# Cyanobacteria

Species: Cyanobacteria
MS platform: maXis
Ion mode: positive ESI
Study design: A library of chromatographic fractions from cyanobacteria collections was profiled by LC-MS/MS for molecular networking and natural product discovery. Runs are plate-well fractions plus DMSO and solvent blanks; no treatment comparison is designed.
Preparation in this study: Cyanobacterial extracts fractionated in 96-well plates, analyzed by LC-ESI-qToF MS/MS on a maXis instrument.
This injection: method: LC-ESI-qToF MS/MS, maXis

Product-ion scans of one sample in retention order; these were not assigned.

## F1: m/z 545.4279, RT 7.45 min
| M/Z | relative abundance |
| ----- | ----- |
| 545.436 | 1000 |
| 201.072 | 92 |
| 442.153 | 92 |
| 297.138 | 90 |
| 542.335 | 90 |
| 291.235 | 88 |
| 295.158 | 88 |
| 382.338 | 86 |
| 392.272 | 86 |
| 303.145 | 84 |
| 471.291 | 84 |
| 543.131 | 84 |
| 543.323 | 82 |
| 181.085 | 80 |
| 503.272 | 80 |
| 393.005 | 78 |
| 461.281 | 78 |
| 498.488 | 78 |
| 303.058 | 76 |
| 173.071 | 74 |
| 227.209 | 74 |
| 408.146 | 72 |

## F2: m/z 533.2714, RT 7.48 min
| M/Z | relative abundance |
| ----- | ----- |
| 458.272 | 1000 |
| 491.284 | 744 |
| 165.085 | 637 |
| 530.323 | 514 |
| 443.271 | 496 |
| 210.009 | 487 |
| 460.302 | 487 |
| 415.294 | 452 |
| 421.217 | 452 |
| 499.288 | 452 |
| 200.968 | 425 |
| 259.114 | 425 |
| 439.144 | 407 |
| 288.954 | 389 |
| 455.073 | 389 |
| 425.262 | 381 |
| 284.149 | 372 |
| 284.797 | 372 |
| 393.265 | 372 |
| 477.250 | 372 |
| 267.162 | 363 |
| 271.074 | 354 |
| 412.739 | 345 |
| 419.173 | 327 |
| 434.149 | 319 |
| 449.161 | 319 |
| 487.062 | 319 |
| 491.226 | 319 |
| 512.016 | 319 |
| 362.164 | 310 |
| 430.140 | 310 |
| 491.178 | 310 |
| 531.389 | 301 |
| 441.266 | 283 |
| 433.150 | 239 |

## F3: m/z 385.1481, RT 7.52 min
| M/Z | relative abundance |
| ----- | ----- |
| 273.028 | 1000 |
| 385.153 | 437 |
| 274.030 | 118 |
| 291.039 | 16 |
| 275.032 | 14 |

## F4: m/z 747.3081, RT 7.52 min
| M/Z | relative abundance |
| ----- | ----- |
| 385.153 | 1000 |
| 273.027 | 325 |
| 386.154 | 218 |
| 274.031 | 68 |
| 387.158 | 29 |
| 747.318 | 22 |
| 251.044 | 11 |
| 275.033 | 11 |
| 403.166 | 10 |
| 81.991 | 10 |

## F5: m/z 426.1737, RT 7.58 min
| M/Z | relative abundance |
| ----- | ----- |
| 385.154 | 1000 |
| 273.028 | 446 |
| 386.155 | 206 |
| 274.030 | 55 |
| 387.159 | 28 |

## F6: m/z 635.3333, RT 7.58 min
| M/Z | relative abundance |
| ----- | ----- |
| 385.152 | 1000 |
| 273.179 | 657 |
| 274.178 | 244 |
| 273.030 | 184 |
| 386.157 | 182 |
| 277.141 | 109 |
| 365.235 | 96 |
| 251.043 | 77 |
| 363.184 | 76 |
| 635.333 | 68 |
| 223.118 | 62 |
| 352.391 | 62 |
| 405.228 | 61 |
| 300.686 | 56 |
| 274.032 | 53 |
| 595.320 | 53 |
| 609.410 | 53 |
| 271.079 | 52 |
| 245.240 | 51 |
| 295.026 | 50 |
| 311.779 | 50 |
| 345.182 | 50 |
| 383.137 | 50 |
| 395.223 | 50 |
| 331.216 | 49 |
| 347.220 | 49 |
| 365.156 | 49 |
| 614.531 | 49 |
| 269.197 | 47 |
| 276.122 | 47 |
| 384.131 | 47 |
| 235.077 | 46 |
| 275.165 | 46 |
| 427.174 | 46 |
| 632.264 | 46 |
| 94.995 | 45 |

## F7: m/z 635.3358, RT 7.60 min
| M/Z | relative abundance |
| ----- | ----- |
| 273.178 | 1000 |
| 385.152 | 868 |
| 274.182 | 289 |
| 273.026 | 168 |
| 337.242 | 160 |
| 349.205 | 146 |
| 331.231 | 144 |
| 221.071 | 115 |
| 277.151 | 107 |
| 180.069 | 99 |
| 407.769 | 99 |
| 621.344 | 96 |
| 203.030 | 92 |
| 274.296 | 92 |
| 327.233 | 88 |
| 384.955 | 88 |
| 384.170 | 86 |
| 388.277 | 86 |
| 507.273 | 86 |
| 632.457 | 86 |
| 633.258 | 86 |
| 403.152 | 84 |
| 555.373 | 84 |
| 169.962 | 82 |
| 285.144 | 82 |
| 130.898 | 78 |
| 351.207 | 78 |
| 570.328 | 78 |
| 601.311 | 76 |
| 227.198 | 74 |
| 346.186 | 74 |
| 352.006 | 74 |
| 418.213 | 74 |
| 164.914 | 72 |
| 205.117 | 72 |
| 328.227 | 72 |

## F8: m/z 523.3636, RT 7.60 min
| M/Z | relative abundance |
| ----- | ----- |
| 273.178 | 1000 |
| 523.371 | 506 |
| 274.181 | 187 |
| 385.150 | 41 |
| 521.238 | 39 |
| 521.333 | 39 |
| 484.383 | 29 |
| 233.216 | 28 |
| 405.277 | 27 |
| 506.654 | 27 |
| 199.113 | 26 |
| 231.000 | 26 |
| 353.176 | 26 |
| 109.100 | 25 |
| 340.073 | 25 |
| 408.211 | 24 |
| 105.032 | 24 |
| 253.177 | 24 |
| 500.400 | 24 |
| 267.150 | 23 |
| 413.448 | 23 |
| 47.900 | 23 |
| 201.081 | 23 |
| 272.706 | 23 |
| 328.238 | 23 |
| 420.267 | 23 |
| 480.387 | 23 |
| 498.489 | 23 |
| 105.065 | 22 |
| 275.188 | 22 |
| 481.388 | 22 |
| 275.130 | 22 |
| 292.995 | 22 |
| 225.111 | 21 |
| 297.169 | 21 |
| 306.718 | 21 |

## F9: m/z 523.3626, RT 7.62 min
| M/Z | relative abundance |
| ----- | ----- |
| 273.178 | 1000 |
| 523.369 | 583 |
| 274.181 | 173 |
| 291.197 | 36 |
| 275.179 | 27 |
| 251.177 | 26 |
| 481.380 | 26 |
| 192.990 | 23 |
| 149.131 | 22 |
| 203.141 | 22 |
| 209.035 | 21 |
| 232.123 | 21 |
| 229.086 | 21 |
| 155.096 | 20 |
| 246.113 | 20 |
| 293.192 | 19 |
| 275.107 | 19 |
| 298.071 | 19 |
| 479.359 | 19 |
| 356.204 | 18 |
| 371.281 | 18 |
| 125.091 | 17 |
| 466.249 | 17 |
| 485.789 | 17 |
| 287.207 | 17 |
| 507.326 | 17 |
| 521.315 | 17 |
| 272.939 | 16 |
| 313.898 | 16 |
| 518.396 | 16 |
| 521.164 | 16 |
| 159.160 | 16 |
| 212.102 | 16 |
| 231.069 | 16 |
| 366.221 | 16 |
| 453.271 | 16 |

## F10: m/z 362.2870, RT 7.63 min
| M/Z | relative abundance |
| ----- | ----- |
| 251.044 | 1000 |
| 283.138 | 179 |
| 301.147 | 167 |
| 252.040 | 163 |
| 285.170 | 157 |
| 303.227 | 140 |
| 360.218 | 132 |
| 342.165 | 105 |
| 248.200 | 101 |
| 266.188 | 97 |
| 109.104 | 95 |
| 324.158 | 95 |
| 227.194 | 91 |
| 229.218 | 91 |
| 153.070 | 89 |
| 281.123 | 89 |
| 322.175 | 89 |
| 282.150 | 85 |
| 183.008 | 83 |
| 341.178 | 83 |
| 129.913 | 82 |
| 211.037 | 82 |
| 207.093 | 80 |
| 233.049 | 80 |
| 360.276 | 80 |
| 208.101 | 78 |
| 164.074 | 76 |
| 183.032 | 76 |
| 223.207 | 76 |
| 273.179 | 76 |
| 156.988 | 74 |
| 226.945 | 74 |
| 307.171 | 74 |
| 359.680 | 74 |
| 360.178 | 74 |
| 285.332 | 72 |

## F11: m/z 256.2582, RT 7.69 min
| M/Z | relative abundance |
| ----- | ----- |
| 256.261 | 1000 |
| 156.861 | 66 |
| 149.022 | 64 |
| 145.104 | 61 |
| 130.120 | 56 |
| 189.125 | 55 |
| 152.944 | 53 |
| 208.175 | 53 |
| 195.946 | 51 |
| 200.088 | 48 |
| 239.137 | 48 |
| 239.091 | 46 |
| 254.206 | 44 |
| 111.113 | 43 |
| 244.280 | 42 |
| 167.912 | 41 |
| 131.123 | 40 |
| 189.081 | 40 |
| 215.151 | 40 |
| 115.958 | 39 |

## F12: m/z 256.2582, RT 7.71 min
| M/Z | relative abundance |
| ----- | ----- |
| 256.261 | 1000 |
| 187.056 | 29 |
| 111.119 | 22 |
| 239.199 | 18 |
| 189.157 | 18 |
| 173.095 | 15 |
| 180.949 | 15 |
| 163.081 | 15 |
| 110.020 | 14 |
| 239.144 | 14 |
| 253.233 | 14 |
| 162.956 | 14 |
| 175.143 | 14 |
| 181.938 | 14 |
| 208.175 | 14 |
| 240.065 | 14 |
| 191.142 | 13 |
| 127.963 | 13 |
| 237.110 | 13 |
| 240.262 | 13 |
| 144.977 | 12 |
| 173.152 | 12 |
| 236.207 | 12 |
| 223.197 | 10 |
